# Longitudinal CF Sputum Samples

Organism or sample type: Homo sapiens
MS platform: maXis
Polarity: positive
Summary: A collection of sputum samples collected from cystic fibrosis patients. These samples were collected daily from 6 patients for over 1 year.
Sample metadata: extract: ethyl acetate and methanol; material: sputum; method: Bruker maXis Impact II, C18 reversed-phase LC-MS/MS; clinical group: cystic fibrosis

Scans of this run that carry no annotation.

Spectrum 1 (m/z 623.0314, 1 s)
331.9495 = 139 | 393.9711 = 317 | 413.9762 = 178 | 415.9712 = 117 | 475.9893 = 183 | 477.9847 = 186 | 540.0051 = 1000 | 541.0114 = 161 | 558.0132 = 303 | 623.0311 = 965

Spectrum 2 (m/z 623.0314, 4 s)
393.9650 = 96 | 415.9782 = 85 | 455.9808 = 150 | 457.9795 = 90 | 475.9908 = 117 | 477.9878 = 229 | 540.0070 = 960 | 541.0062 = 73 | 558.0135 = 281 | 623.0322 = 1000

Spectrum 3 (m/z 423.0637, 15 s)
185.0432 = 327 | 203.0530 = 791 | 204.0596 = 83 | 205.0532 = 39 | 221.0640 = 46 | 354.1451 = 51 | 365.1049 = 1000 | 366.1153 = 115

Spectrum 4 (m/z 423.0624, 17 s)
176.0591 = 49 | 177.0241 = 65 | 185.0405 = 120 | 186.0489 = 49 | 203.0522 = 798 | 365.1046 = 1000 | 366.1073 = 79

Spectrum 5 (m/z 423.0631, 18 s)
110.0722 = 42 | 177.0286 = 43 | 185.0395 = 207 | 186.0449 = 53 | 191.0732 = 32 | 203.0523 = 637 | 365.1030 = 1000 | 366.1082 = 80 | 367.1072 = 72

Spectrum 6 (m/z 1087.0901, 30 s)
166.0853 = 104 | 922.0081 = 1000 | 923.0104 = 158 | 924.0066 = 33

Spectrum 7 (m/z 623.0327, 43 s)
331.9516 = 116 | 351.9593 = 102 | 455.9944 = 125 | 477.9945 = 309 | 540.0053 = 1000 | 558.0173 = 375 | 623.0297 = 838

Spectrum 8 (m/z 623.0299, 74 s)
351.9599 = 142 | 393.9789 = 261 | 413.9772 = 194 | 455.9890 = 211 | 475.9969 = 127 | 477.9886 = 486 | 540.0033 = 925 | 541.0023 = 124 | 558.0169 = 315 | 623.0339 = 1000

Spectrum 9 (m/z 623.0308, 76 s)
393.9696 = 138 | 413.9968 = 114 | 415.9734 = 166 | 455.9867 = 279 | 457.9828 = 144 | 475.9985 = 111 | 477.9873 = 350 | 540.0048 = 913 | 558.0168 = 359 | 623.0320 = 1000

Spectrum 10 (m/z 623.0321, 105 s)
331.9503 = 116 | 393.9693 = 168 | 413.9751 = 160 | 455.9845 = 168 | 475.9847 = 164 | 477.9879 = 279 | 540.0025 = 681 | 541.0175 = 98 | 558.0112 = 424 | 623.0283 = 1000

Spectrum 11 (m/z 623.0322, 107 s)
331.9523 = 127 | 393.9732 = 121 | 413.9779 = 224 | 415.9754 = 152 | 455.9864 = 368 | 475.9981 = 323 | 477.9953 = 324 | 540.0062 = 744 | 558.0144 = 387 | 623.0312 = 1000

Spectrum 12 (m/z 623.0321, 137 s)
291.9416 = 127 | 331.9523 = 136 | 393.9713 = 160 | 415.9727 = 128 | 455.9858 = 177 | 475.9921 = 274 | 477.9915 = 271 | 540.0037 = 1000 | 558.0178 = 415 | 623.0308 = 957

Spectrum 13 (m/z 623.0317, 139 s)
373.9576 = 89 | 393.9685 = 496 | 395.9610 = 88 | 413.9711 = 253 | 455.9943 = 178 | 475.9932 = 291 | 477.9869 = 236 | 540.0045 = 828 | 558.0206 = 242 | 623.0291 = 1000

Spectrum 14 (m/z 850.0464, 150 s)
173.0452 = 99 | 294.1406 = 92 | 401.9864 = 70 | 561.1689 = 79 | 695.5401 = 93 | 748.2374 = 70 | 753.0522 = 71 | 755.3806 = 117 | 807.9969 = 1000 | 809.0172 = 131

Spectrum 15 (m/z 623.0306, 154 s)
157.1026 = 186 | 231.1076 = 122 | 393.9749 = 155 | 415.9740 = 142 | 455.9791 = 148 | 475.9919 = 204 | 477.9903 = 374 | 540.0039 = 974 | 558.0126 = 134 | 623.0295 = 1000

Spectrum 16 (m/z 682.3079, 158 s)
332.1466 = 166 | 348.1603 = 116 | 349.1626 = 111 | 455.2698 = 155 | 474.0897 = 106 | 474.2076 = 109 | 643.9625 = 129 | 644.3002 = 113 | 679.3097 = 1000 | 680.3117 = 484

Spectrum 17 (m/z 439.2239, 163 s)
129.1037 = 180 | 159.0762 = 163 | 201.1206 = 236 | 215.1376 = 1000 | 227.1052 = 269 | 239.1098 = 163 | 267.1067 = 224 | 331.6761 = 172 | 354.1699 = 374 | 396.1451 = 242

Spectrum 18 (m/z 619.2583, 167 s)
129.1027 = 236 | 187.1075 = 225 | 201.1231 = 239 | 230.0786 = 343 | 259.0895 = 264 | 390.1980 = 226 | 475.9919 = 394 | 477.9883 = 278 | 540.0024 = 1000 | 558.0290 = 222

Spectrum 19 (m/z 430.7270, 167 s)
110.0708 = 208 | 120.0802 = 166 | 129.1064 = 231 | 157.1003 = 148 | 201.1225 = 1000 | 203.1343 = 154 | 215.1383 = 165 | 229.1116 = 155 | 229.1528 = 277 | 428.1365 = 177

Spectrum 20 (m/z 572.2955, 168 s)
136.0767 = 182 | 177.0880 = 150 | 185.0956 = 174 | 203.1029 = 191 | 229.1540 = 1000 | 231.0999 = 306 | 244.1270 = 156 | 291.1504 = 156 | 443.2460 = 152 | 456.2141 = 166

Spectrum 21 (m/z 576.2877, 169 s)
129.1050 = 74 | 183.1138 = 82 | 187.1061 = 69 | 201.1231 = 84 | 259.0821 = 73 | 320.1678 = 91 | 330.1637 = 100 | 348.1659 = 186 | 471.2266 = 72 | 576.2861 = 1000

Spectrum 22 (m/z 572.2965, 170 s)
129.1007 = 177 | 183.1476 = 133 | 203.1038 = 260 | 229.1547 = 1000 | 230.1540 = 168 | 245.0767 = 186 | 291.1413 = 212 | 320.1548 = 126 | 456.2125 = 165 | 456.7343 = 148

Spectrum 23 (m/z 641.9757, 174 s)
86.0958 = 205 | 203.1009 = 1000 | 204.1072 = 157 | 215.1403 = 231 | 216.0990 = 187 | 217.1231 = 112 | 245.0979 = 106 | 325.1863 = 160 | 639.2677 = 172 | 640.2485 = 118

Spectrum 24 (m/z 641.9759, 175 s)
116.0722 = 208 | 203.1015 = 1000 | 204.1085 = 213 | 215.1380 = 127 | 229.1174 = 149 | 414.2382 = 124 | 440.2502 = 134 | 558.2603 = 128 | 640.2794 = 126 | 640.3263 = 169

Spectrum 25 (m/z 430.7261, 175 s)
84.0835 = 173 | 86.0962 = 181 | 120.0819 = 191 | 129.1015 = 247 | 187.1034 = 162 | 197.1289 = 165 | 201.1237 = 1000 | 202.1246 = 152 | 229.1496 = 181 | 243.1413 = 157

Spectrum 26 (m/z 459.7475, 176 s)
120.0818 = 250 | 129.1047 = 243 | 175.1120 = 295 | 187.1034 = 244 | 201.1227 = 641 | 203.1068 = 235 | 215.1378 = 1000 | 231.0966 = 241 | 233.1493 = 242 | 457.2850 = 239

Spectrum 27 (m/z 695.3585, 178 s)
215.1425 = 330 | 226.1195 = 144 | 229.1200 = 144 | 564.2754 = 122 | 584.3475 = 156 | 588.7939 = 194 | 600.7974 = 120 | 685.3732 = 171 | 692.3622 = 162 | 695.3636 = 1000

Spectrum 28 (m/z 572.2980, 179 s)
129.1007 = 410 | 187.1081 = 414 | 203.1011 = 396 | 229.1552 = 1000 | 231.0977 = 728 | 291.1460 = 368 | 442.2309 = 555 | 456.2161 = 371 | 464.7148 = 730 | 507.2665 = 409

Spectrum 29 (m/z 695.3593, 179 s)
159.0746 = 163 | 215.1393 = 130 | 271.1517 = 127 | 355.1891 = 128 | 442.2066 = 152 | 515.2778 = 126 | 588.3002 = 135 | 692.3523 = 289 | 693.3649 = 259 | 695.3578 = 1000

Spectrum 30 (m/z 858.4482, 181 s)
138.0539 = 75 | 204.0878 = 98 | 595.2734 = 76 | 667.3297 = 74 | 749.3040 = 72 | 776.3191 = 71 | 818.4177 = 72 | 855.3463 = 74 | 856.3527 = 202 | 858.4479 = 1000

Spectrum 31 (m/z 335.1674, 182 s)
120.0804 = 408 | 129.1016 = 634 | 130.0863 = 390 | 136.0753 = 712 | 146.0572 = 465 | 169.1340 = 469 | 188.0681 = 261 | 206.0832 = 263 | 251.1017 = 1000 | 278.1527 = 312

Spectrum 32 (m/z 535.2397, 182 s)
120.0802 = 268 | 129.1037 = 598 | 157.0976 = 247 | 185.0916 = 242 | 235.1074 = 1000 | 263.1404 = 217 | 284.1547 = 205 | 447.8669 = 489 | 448.2090 = 272 | 466.5008 = 234

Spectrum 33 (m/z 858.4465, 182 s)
292.0987 = 117 | 300.1702 = 96 | 533.6870 = 80 | 665.3416 = 87 | 690.8345 = 80 | 750.9691 = 87 | 843.4175 = 86 | 855.8934 = 95 | 856.3760 = 172 | 858.4463 = 1000

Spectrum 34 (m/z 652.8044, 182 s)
129.1055 = 140 | 203.1032 = 164 | 229.1166 = 292 | 229.1556 = 201 | 536.2473 = 140 | 643.8023 = 182 | 649.3344 = 191 | 650.3265 = 184 | 651.2827 = 465 | 652.8036 = 1000

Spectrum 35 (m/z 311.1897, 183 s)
86.0969 = 173 | 110.0709 = 445 | 120.0837 = 189 | 129.1025 = 155 | 157.1308 = 222 | 166.0598 = 179 | 181.1119 = 182 | 209.1031 = 411 | 219.0841 = 168 | 235.1183 = 1000

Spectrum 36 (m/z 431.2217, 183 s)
120.0711 = 266 | 129.1011 = 433 | 132.1041 = 259 | 173.1265 = 528 | 201.1227 = 1000 | 215.1375 = 328 | 229.1212 = 378 | 229.1529 = 579 | 300.1593 = 265 | 412.1942 = 255

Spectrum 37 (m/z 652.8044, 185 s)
129.1033 = 110 | 213.0851 = 72 | 231.0884 = 78 | 244.1304 = 85 | 245.1270 = 86 | 584.2749 = 73 | 650.3093 = 155 | 650.3776 = 84 | 651.2830 = 160 | 652.8048 = 1000

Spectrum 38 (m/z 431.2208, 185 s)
86.0979 = 212 | 129.1028 = 569 | 173.1281 = 295 | 185.1296 = 227 | 187.1062 = 252 | 201.1228 = 1000 | 215.1383 = 273 | 229.1185 = 287 | 229.1542 = 593 | 231.1023 = 227

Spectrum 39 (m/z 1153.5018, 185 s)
274.1011 = 66 | 366.1392 = 51 | 427.1387 = 66 | 546.3076 = 52 | 604.3295 = 53 | 690.3331 = 58 | 860.3665 = 99 | 899.4388 = 55 | 1123.8826 = 58 | 1153.4974 = 1000

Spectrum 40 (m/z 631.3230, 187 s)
136.0739 = 138 | 187.1097 = 152 | 215.1385 = 1000 | 216.0971 = 116 | 216.1432 = 260 | 258.1514 = 133 | 357.1825 = 125 | 415.2246 = 135 | 629.2913 = 133 | 629.3344 = 117

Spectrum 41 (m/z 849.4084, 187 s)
110.0718 = 72 | 204.0845 = 61 | 348.1672 = 172 | 502.2477 = 254 | 503.2589 = 116 | 561.2491 = 67 | 639.3033 = 63 | 661.2881 = 63 | 808.0045 = 86 | 849.4070 = 1000

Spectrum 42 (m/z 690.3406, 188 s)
129.1046 = 135 | 185.1279 = 194 | 263.1371 = 212 | 268.1260 = 143 | 286.1444 = 193 | 357.1847 = 189 | 417.1708 = 134 | 435.1915 = 1000 | 436.1897 = 282 | 506.2323 = 168

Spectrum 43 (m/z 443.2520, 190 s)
110.0711 = 232 | 120.0817 = 192 | 187.1066 = 277 | 187.1461 = 189 | 201.1243 = 238 | 214.1178 = 304 | 215.1371 = 812 | 216.1403 = 195 | 226.1509 = 229 | 229.1546 = 1000

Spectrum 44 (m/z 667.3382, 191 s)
129.1001 = 218 | 136.0761 = 268 | 159.0759 = 200 | 187.1057 = 286 | 229.1550 = 198 | 230.1118 = 1000 | 261.1046 = 232 | 297.1578 = 671 | 325.1501 = 482 | 422.2631 = 257

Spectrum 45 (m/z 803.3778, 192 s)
311.1334 = 405 | 415.2562 = 843 | 424.2201 = 677 | 442.2321 = 338 | 472.2746 = 345 | 555.2054 = 513 | 668.2867 = 1000 | 669.2970 = 338 | 686.2941 = 372 | 803.3693 = 764

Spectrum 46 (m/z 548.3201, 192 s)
129.1041 = 323 | 199.1805 = 1000 | 227.1763 = 532 | 229.1161 = 573 | 231.0984 = 333 | 243.1293 = 334 | 263.1429 = 278 | 435.2324 = 250 | 539.8244 = 226 | 548.3195 = 291

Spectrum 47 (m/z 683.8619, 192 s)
233.1487 = 141 | 369.1812 = 111 | 483.2261 = 77 | 543.2858 = 85 | 674.3706 = 84 | 675.3605 = 117 | 681.3487 = 112 | 682.2999 = 88 | 682.3502 = 179 | 683.8690 = 1000

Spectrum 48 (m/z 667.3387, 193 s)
136.0737 = 154 | 187.0735 = 141 | 226.1501 = 126 | 229.1544 = 164 | 230.1127 = 1000 | 231.1150 = 150 | 297.1541 = 405 | 298.1569 = 131 | 325.1459 = 383 | 422.2600 = 232

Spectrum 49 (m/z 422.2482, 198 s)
84.0820 = 237 | 120.0797 = 377 | 129.1011 = 1000 | 136.0750 = 322 | 173.0939 = 461 | 186.1219 = 698 | 283.1408 = 301 | 300.1647 = 226 | 395.2345 = 175 | 397.2194 = 179

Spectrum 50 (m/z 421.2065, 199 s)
110.0717 = 201 | 129.1007 = 1000 | 136.0765 = 427 | 143.1192 = 264 | 186.1210 = 192 | 188.0698 = 207 | 201.1234 = 324 | 243.1451 = 215 | 283.1378 = 235 | 413.2484 = 219

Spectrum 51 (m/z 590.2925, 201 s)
136.0752 = 1000 | 182.0799 = 625 | 183.1099 = 276 | 187.1406 = 288 | 215.1400 = 551 | 229.1540 = 441 | 239.0990 = 424 | 392.2176 = 318 | 439.2294 = 437 | 457.2391 = 300

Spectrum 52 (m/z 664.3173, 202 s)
116.0698 = 334 | 120.0781 = 224 | 187.0711 = 403 | 503.2613 = 281 | 508.7539 = 215 | 530.1866 = 198 | 560.2768 = 237 | 581.7758 = 272 | 648.2985 = 215 | 664.3158 = 1000

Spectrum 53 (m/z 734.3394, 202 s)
344.1705 = 70 | 357.2063 = 79 | 473.2427 = 73 | 487.1754 = 80 | 554.2946 = 74 | 731.3531 = 161 | 731.4141 = 71 | 732.3542 = 222 | 732.7362 = 87 | 734.3363 = 1000

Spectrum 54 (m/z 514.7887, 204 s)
110.0721 = 218 | 129.1018 = 272 | 155.0825 = 308 | 185.1253 = 208 | 186.1214 = 300 | 215.1396 = 1000 | 243.1323 = 666 | 244.0927 = 265 | 357.1795 = 217 | 460.2574 = 242

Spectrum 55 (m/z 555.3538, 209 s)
120.0801 = 126 | 129.1020 = 91 | 147.1109 = 149 | 201.1222 = 105 | 218.1509 = 108 | 229.1528 = 118 | 297.1559 = 141 | 438.2308 = 121 | 496.3570 = 73 | 555.3535 = 1000

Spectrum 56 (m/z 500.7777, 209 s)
110.0706 = 177 | 115.0832 = 218 | 159.0897 = 284 | 173.1265 = 361 | 197.1268 = 192 | 201.1224 = 267 | 215.1386 = 1000 | 225.1205 = 188 | 258.1451 = 218 | 263.1359 = 280

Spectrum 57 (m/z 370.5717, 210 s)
84.0795 = 238 | 130.0854 = 284 | 155.0818 = 378 | 157.1084 = 277 | 187.0733 = 349 | 225.1703 = 489 | 242.1952 = 626 | 270.1914 = 684 | 284.1253 = 859 | 355.2809 = 1000

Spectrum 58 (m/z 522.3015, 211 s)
86.0955 = 612 | 120.0798 = 430 | 129.1028 = 479 | 136.0776 = 347 | 199.1808 = 1000 | 201.1231 = 572 | 217.0827 = 409 | 227.1734 = 523 | 245.0801 = 742 | 279.1710 = 418

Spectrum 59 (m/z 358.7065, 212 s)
115.0880 = 113 | 155.0781 = 120 | 173.1277 = 1000 | 185.1054 = 176 | 201.1182 = 126 | 212.1323 = 137 | 237.1341 = 214 | 254.1582 = 327 | 259.1495 = 158 | 263.1378 = 154

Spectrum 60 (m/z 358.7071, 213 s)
86.0961 = 456 | 113.0706 = 411 | 120.0803 = 879 | 173.1276 = 1000 | 174.1326 = 304 | 185.1022 = 507 | 237.1331 = 921 | 254.1592 = 721 | 255.1584 = 245 | 259.1520 = 431
